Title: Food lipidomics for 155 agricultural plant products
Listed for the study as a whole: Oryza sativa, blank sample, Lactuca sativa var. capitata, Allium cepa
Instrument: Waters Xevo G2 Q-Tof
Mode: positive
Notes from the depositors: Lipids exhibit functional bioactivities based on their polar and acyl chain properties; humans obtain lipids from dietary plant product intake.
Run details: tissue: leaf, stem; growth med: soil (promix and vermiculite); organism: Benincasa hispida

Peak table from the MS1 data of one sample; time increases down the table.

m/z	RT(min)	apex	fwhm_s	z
828.675	7.01	3.4e2	4	-
758.562	7.02	1.5e3	8	-
846.290	7.02	1.4e3	5	1
906.698	7.02	9.4e2	5	1
155.115	7.02	4.7e2	7	-
759.577	7.02	4.4e2	3	-
892.532	7.02	4.0e2	3	-
569.430	7.02	3.3e2	10	-
580.458	7.03	1.3e3	5	-
757.695	7.03	9.6e2	4	-
690.508	7.03	8.2e2	5	-
876.699	7.03	8.1e2	5	-
742.690	7.03	7.3e2	5	-
171.153	7.03	6.3e2	4	-
552.431	7.03	5.8e2	14	-
1414.969	7.03	5.6e2	4	-
724.722	7.03	5.6e2	4	-
392.290	7.03	4.6e2	11	-
1052.889	7.03	4.2e2	4	-
575.501	7.03	3.3e2	5	-
756.685	7.04	1.2e3	4	-
755.675	7.04	9.8e2	5	-
724.676	7.04	6.8e2	3	-
838.686	7.04	5.5e2	4	-
1463.960	7.04	5.1e2	10	-
784.692	7.04	5.0e2	3	-
925.747	7.04	4.5e2	14	-
828.623	7.04	4.5e2	3	-
693.446	7.04	3.4e2	5	-
847.320	7.04	3.2e2	4	-
893.531	7.05	1.3e3	7	-
722.671	7.05	1.3e3	6	-
1440.985	7.05	1.2e3	6	1
698.623	7.05	8.2e2	5	-
786.610	7.05	7.6e2	5	-
655.647	7.05	7.3e2	5	-
769.661	7.05	5.3e2	3	-
169.134	7.06	1.5e3	49	-
758.575	7.06	1.1e3	21	-
1011.862	7.06	7.2e2	8	-
149.027	7.06	6.5e2	9	-
151.124	7.06	5.3e2	8	-
114.093	7.06	4.8e2	16	-
781.546	7.06	4.8e2	7	-
139.124	7.06	4.6e2	7	-
580.465	7.07	1.1e3	9	-
1462.964	7.07	6.5e2	7	-
279.160	7.07	4.3e2	14	-
787.592	7.07	3.8e2	8	-
793.737	7.07	3.4e2	3	-
1469.974	7.07	3.3e2	7	-
893.542	7.08	1.6e3	25	1
1467.003	7.08	1.6e3	11	1
553.433	7.08	7.5e2	3	-
941.676	7.08	5.1e2	4	-
624.641	7.08	5.0e2	6	-
301.220	7.08	4.5e2	13	-
864.707	7.09	1.5e3	5	-
188.961	7.09	9.7e2	10	-
690.495	7.09	7.6e2	9	-
780.562	7.09	6.9e2	7	-
183.153	7.09	5.3e2	9	-
908.519	7.09	3.3e2	9	-
1010.853	7.11	6.6e2	8	-
1423.958	7.11	3.8e2	12	-
888.765	7.13	9.4e2	6	-
907.533	7.13	8.6e2	4	-
596.490	7.13	7.6e2	10	-
710.698	7.13	5.5e2	10	-
924.744	7.13	5.3e2	11	-
198.088	7.13	4.9e2	7	-
696.684	7.13	4.7e2	6	-
689.497	7.13	4.4e2	9	-
395.366	7.13	3.5e2	6	-
928.736	7.15	1.8e3	7	-
652.641	7.15	1.1e3	8	-
1441.011	7.15	8.1e2	9	-
691.500	7.15	5.1e2	10	-
710.475	7.15	4.5e2	24	-
882.664	7.15	3.4e2	10	-
545.523	7.17	1.1e3	6	-
826.649	7.17	9.8e2	6	-
1466.974	7.17	9.3e2	8	-
1467.030	7.17	8.4e2	11	-
690.525	7.17	5.2e2	11	-
781.556	7.17	4.3e2	11	-
177.164	7.17	3.9e2	6	-
543.492	7.19	8.0e2	9	-
1443.998	7.19	5.9e2	4	-
924.727	7.19	5.5e2	12	-
980.790	7.19	4.4e2	8	-
1020.822	7.21	1.2e3	7	-
894.739	7.21	1.1e3	6	-
911.670	7.21	9.1e2	4	-
964.753	7.21	7.9e2	6	-
1008.819	7.21	7.2e2	6	-
1449.940	7.21	5.9e2	7	-
717.513	7.21	5.1e2	9	-
758.589	7.21	4.9e2	10	-
807.751	7.21	3.7e2	7	-
171.150	7.22	6.6e2	36	-
980.823	7.22	5.7e2	6	-
534.417	7.22	5.2e2	5	-
129.105	7.22	4.7e2	17	-
1022.824	7.22	3.9e2	8	-
902.038	7.24	1.3e3	6	1
183.147	7.24	7.4e2	11	-
901.035	7.24	7.1e2	4	-
906.774	7.24	5.0e2	8	-
874.589	7.24	4.2e2	6	-
1418.006	7.24	3.7e2	14	-
142.123	7.24	3.6e2	7	-
1443.015	7.25	6.4e2	14	-
151.124	7.25	5.2e2	6	-
1010.829	7.25	3.6e2	4	-
188.958	7.26	9.4e2	4	-
894.528	7.26	6.0e2	7	-
892.524	7.26	5.2e2	5	-
802.701	7.26	3.4e2	3	-
698.665	7.28	9.7e2	5	1
879.698	7.28	6.7e2	7	-
1468.979	7.28	4.3e2	10	-
698.651	7.28	1.3e3	6	-
714.495	7.28	5.9e2	5	-
917.033	7.28	5.7e2	7	-
920.710	7.28	5.1e2	5	-
624.626	7.28	3.8e2	4	-
910.714	7.28	3.7e2	12	-
879.736	7.29	1.4e3	6	1
862.616	7.29	1.3e3	5	1
183.150	7.29	7.3e2	18	-
895.549	7.29	6.1e2	6	-
114.090	7.29	5.9e2	3	-
786.597	7.29	5.1e2	12	-
554.427	7.29	4.9e2	7	-
896.728	7.29	4.3e2	2	-
713.497	7.29	4.0e2	7	-
682.713	7.31	1.1e3	4	-
983.271	7.31	1.1e3	3	1
128.109	7.31	9.4e2	5	-
980.285	7.31	9.2e2	5	-
724.710	7.31	8.3e2	5	-
915.542	7.31	6.9e2	7	-
886.724	7.31	5.6e2	7	-
690.512	7.31	5.4e2	6	-
654.415	7.31	5.3e2	3	-
167.038	7.31	3.3e2	14	-
980.277	7.32	1.2e3	5	1
534.420	7.32	9.0e2	5	-
665.648	7.33	9.8e2	5	-
668.686	7.33	9.1e2	4	-
409.440	7.33	8.2e2	5	1
868.738	7.33	6.9e2	3	-
710.705	7.33	4.8e2	4	-
843.705	7.33	4.2e2	5	-
596.503	7.33	3.3e2	5	-
1443.994	7.34	6.7e2	8	-
683.701	7.34	6.1e2	5	-
802.683	7.34	5.1e2	6	-
125.104	7.34	3.3e2	5	-
676.660	7.35	5.7e2	6	-
1416.976	7.35	5.2e2	11	-
713.483	7.35	4.5e2	3	-
139.122	7.35	4.1e2	6	-
1039.890	7.35	4.1e2	6	-
155.121	7.35	4.1e2	6	-
717.714	7.37	9.4e2	5	-
170.134	7.37	7.3e2	7	-
766.721	7.37	5.5e2	4	-
871.690	7.37	5.4e2	3	-
890.044	7.37	4.8e2	5	-
199.174	7.37	4.3e2	3	-
301.217	7.38	6.5e2	3	-
553.441	7.38	1.2e3	4	-
908.762	7.38	1.1e3	4	1
908.524	7.38	4.9e2	2	-
563.544	7.38	4.4e2	4	-
752.681	7.38	3.4e2	5	-
498.522	7.39	1.4e3	3	1
188.957	7.39	7.0e2	3	-
790.700	7.39	6.0e2	5	-
1442.988	7.39	5.5e2	14	-
1469.008	7.39	5.1e2	26	1
894.550	7.40	1.1e3	16	-
616.565	7.40	1.0e3	5	-
149.024	7.40	8.7e2	42	-
114.093	7.40	5.0e2	17	-
803.713	7.40	3.7e2	12	-
1464.989	7.40	3.4e2	14	-
921.310	7.41	1.2e3	5	1
920.319	7.41	1.1e3	3	-
1038.877	7.41	4.7e2	5	-
139.126	7.41	3.9e2	27	-
169.139	7.43	8.7e2	9	-
1025.841	7.43	6.7e2	9	-
784.585	7.43	5.8e2	24	-
1444.005	7.43	5.3e2	9	-
896.547	7.43	4.7e2	19	-
927.762	7.44	6.6e2	9	-
895.558	7.44	5.5e2	10	-
1417.985	7.44	4.1e2	10	-
1022.841	7.46	1.8e3	6	1
948.784	7.46	1.6e3	6	-
913.734	7.46	8.6e2	8	-
982.614	7.46	8.5e2	6	-
816.708	7.46	6.2e2	7	-
125.109	7.46	4.8e2	13	-
828.694	7.46	3.4e2	9	-
912.742	7.49	1.6e3	9	-
749.693	7.49	1.5e3	6	-
766.731	7.49	1.0e3	7	-
1462.939	7.49	4.0e2	10	-
712.489	7.53	9.5e2	41	-
710.468	7.53	6.5e2	14	-
784.595	7.53	6.1e2	11	-
643.342	7.53	5.7e2	11	-
740.683	7.53	4.1e2	11	-
715.509	7.53	3.5e2	10	-
812.765	7.53	3.3e2	7	-
652.669	7.55	1.8e3	6	-
918.803	7.55	5.9e2	10	-
301.219	7.55	5.1e2	8	-
1050.882	7.55	4.9e2	11	-
645.339	7.55	4.8e2	6	-
155.118	7.55	4.7e2	52	-
534.401	7.55	4.0e2	12	-
1394.005	7.55	3.4e2	12	-
883.745	7.56	1.7e3	5	-
884.767	7.56	1.6e3	7	1
782.641	7.56	1.5e3	8	1
916.776	7.56	1.4e3	12	-
619.643	7.56	1.1e3	5	-
745.593	7.56	1.0e3	9	-
780.553	7.56	8.2e2	11	-
696.687	7.56	8.0e2	5	-
689.500	7.56	6.7e2	11	-
409.384	7.56	5.4e2	7	-
413.326	7.56	5.4e2	7	-
724.717	7.56	5.2e2	8	-
974.803	7.56	5.0e2	10	-
746.607	7.56	4.6e2	10	-
973.812	7.56	4.4e2	14	-
845.749	7.56	4.2e2	11	-
766.694	7.58	1.3e3	9	-
919.751	7.58	1.1e3	6	-
994.863	7.58	9.8e2	10	1
891.050	7.58	8.5e2	4	1
710.707	7.58	5.8e2	5	-
1049.863	7.58	4.8e2	17	1
129.104	7.58	3.7e2	34	-
918.828	7.58	3.6e2	10	-
338.332	7.58	3.3e2	7	-
1181.773	7.59	1.8e3	11	1
1180.790	7.59	1.6e3	9	-
1181.816	7.59	1.2e3	5	-
926.754	7.59	7.7e2	12	1
538.361	7.59	6.2e2	9	-
661.649	7.59	6.2e2	3	1
653.644	7.59	4.9e2	7	-
695.461	7.59	4.7e2	22	-
786.619	7.59	4.4e2	6	-
908.536	7.59	3.9e2	4	-
1420.041	7.59	3.5e2	4	-
149.932	7.61	1.8e3	13	-
147.932	7.61	1.6e3	18	-
540.461	7.61	1.2e3	6	-
714.511	7.61	9.2e2	19	-
738.736	7.61	7.7e2	6	-
579.419	7.61	7.3e2	11	-
706.653	7.61	5.0e2	6	-
1392.991	7.61	4.8e2	19	-
142.121	7.61	4.7e2	31	-
890.536	7.61	3.7e2	12	-
787.595	7.61	3.4e2	13	-
203.180	7.62	1.6e3	13	-
445.378	7.62	1.6e3	17	1
190.957	7.62	1.5e3	13	-
444.377	7.62	1.5e3	14	-
709.678	7.62	1.2e3	7	-
802.702	7.62	1.2e3	20	-
764.629	7.62	1.2e3	12	1
457.383	7.62	7.8e2	13	-
552.424	7.62	7.2e2	21	-
596.497	7.62	6.7e2	9	-
643.433	7.62	6.0e2	15	-
409.377	7.62	4.7e2	9	-
760.582	7.62	4.1e2	21	-
686.646	7.62	4.0e2	5	-
333.256	7.62	3.4e2	13	-
654.619	7.63	1.5e3	8	-
188.960	7.63	1.4e3	13	-
177.165	7.63	1.3e3	17	-
690.501	7.63	1.3e3	35	1
758.557	7.63	1.2e3	5	-
391.334	7.63	1.1e3	16	-
269.225	7.63	9.9e2	8	-
754.695	7.63	9.4e2	8	-
268.218	7.63	7.4e2	11	-
137.134	7.63	6.2e2	6	-
938.762	7.63	5.8e2	6	-
747.603	7.63	5.4e2	8	-
1444.995	7.63	4.9e2	17	-
427.382	7.63	4.8e2	23	-
347.271	7.63	4.7e2	8	-
783.567	7.63	4.4e2	22	-
573.482	7.63	3.7e2	17	-
551.424	7.65	1.2e3	17	-
151.123	7.65	8.4e2	13	-
793.710	7.65	7.0e2	14	-
325.284	7.65	4.9e2	13	-
726.693	7.67	1.6e3	8	-
688.491	7.67	1.5e3	66	-
1010.865	7.67	8.0e2	16	-
784.713	7.67	8.0e2	7	-
747.618	7.67	5.2e2	9	-
206.157	7.67	4.7e2	15	-
1011.845	7.70	1.6e3	11	-
895.536	7.70	8.7e2	11	-
873.579	7.70	7.6e2	17	-
171.153	7.70	3.9e2	9	-
1024.858	7.74	1.3e3	8	-
693.686	7.74	5.6e2	8	-
752.743	7.74	4.8e2	11	-
923.805	7.78	1.3e3	11	-
780.708	7.78	7.5e2	12	-
952.780	7.78	4.3e2	13	-
1212.951	7.81	5.1e2	10	-
907.519	7.81	4.9e2	35	-
167.034	7.81	3.5e2	25	-
713.480	7.81	3.2e2	15	-
881.727	7.83	1.2e3	6	-
884.752	7.83	8.2e2	7	-
696.710	7.83	4.0e2	7	-
598.452	7.83	3.6e2	17	-
883.765	7.86	1.0e3	14	-
822.714	7.86	5.1e2	10	-
823.696	7.86	4.8e2	10	-
1037.863	7.89	1.3e3	14	-
177.165	7.89	9.8e2	8	-
942.797	7.89	8.6e2	14	-
806.708	7.89	6.1e2	19	-
125.109	7.89	6.0e2	22	-
745.601	7.89	4.5e2	15	-
114.091	7.89	4.3e2	40	-
170.130	7.92	1.3e3	72	-
714.498	7.92	8.4e2	23	-
139.125	7.92	4.5e2	8	-
575.499	7.92	3.8e2	34	-
782.700	7.92	3.6e2	12	-
870.643	7.95	1.4e3	18	-
147.935	7.95	8.0e2	19	-
908.765	7.95	7.7e2	12	-
183.152	7.95	4.7e2	17	-
941.798	7.98	1.8e3	8	-
944.820	7.98	1.7e3	12	-
954.809	7.98	1.1e3	11	-
451.445	7.98	8.9e2	9	1
927.812	7.98	7.9e2	16	-
832.730	8.01	1.3e3	8	1
792.565	8.01	1.0e3	5	-
952.831	8.01	8.1e2	10	-
970.804	8.01	7.6e2	9	-
900.756	8.01	6.6e2	16	-
716.518	8.01	4.6e2	24	-
171.147	8.01	4.6e2	4	-
917.695	8.04	1.7e3	7	1
918.690	8.04	1.1e3	9	-
1014.853	8.04	9.9e2	9	-
1027.880	8.04	5.5e2	11	1
765.758	8.04	3.9e2	11	-
677.668	8.04	3.6e2	11	-
859.737	8.06	8.0e2	8	-
690.528	8.06	5.8e2	16	-
859.771	8.06	5.2e2	9	-
899.548	8.06	4.1e2	19	-
853.805	8.06	4.0e2	5	-
1130.315	8.08	7.9e2	9	1
971.805	8.08	4.6e2	10	-
892.541	8.08	4.4e2	10	-
697.664	8.10	9.0e2	6	-
754.713	8.10	6.0e2	7	1
964.848	8.10	5.3e2	4	-
700.649	8.10	4.9e2	3	1
710.689	8.10	4.4e2	8	-
423.426	8.10	3.6e2	7	-
169.134	8.11	1.7e3	48	-
739.732	8.11	1.5e3	5	-
757.546	8.11	5.8e2	7	-
688.511	8.11	4.1e2	5	-
1132.293	8.11	3.3e2	7	-
782.722	8.12	1.6e3	8	-
658.620	8.12	1.5e3	7	-
688.482	8.12	1.1e3	29	-
659.607	8.12	1.0e3	4	-
894.772	8.12	4.5e2	3	-
695.469	8.12	3.7e2	8	-
821.738	8.13	1.4e3	10	-
965.816	8.13	7.5e2	6	-
129.102	8.13	5.6e2	9	-
784.575	8.13	4.6e2	17	-
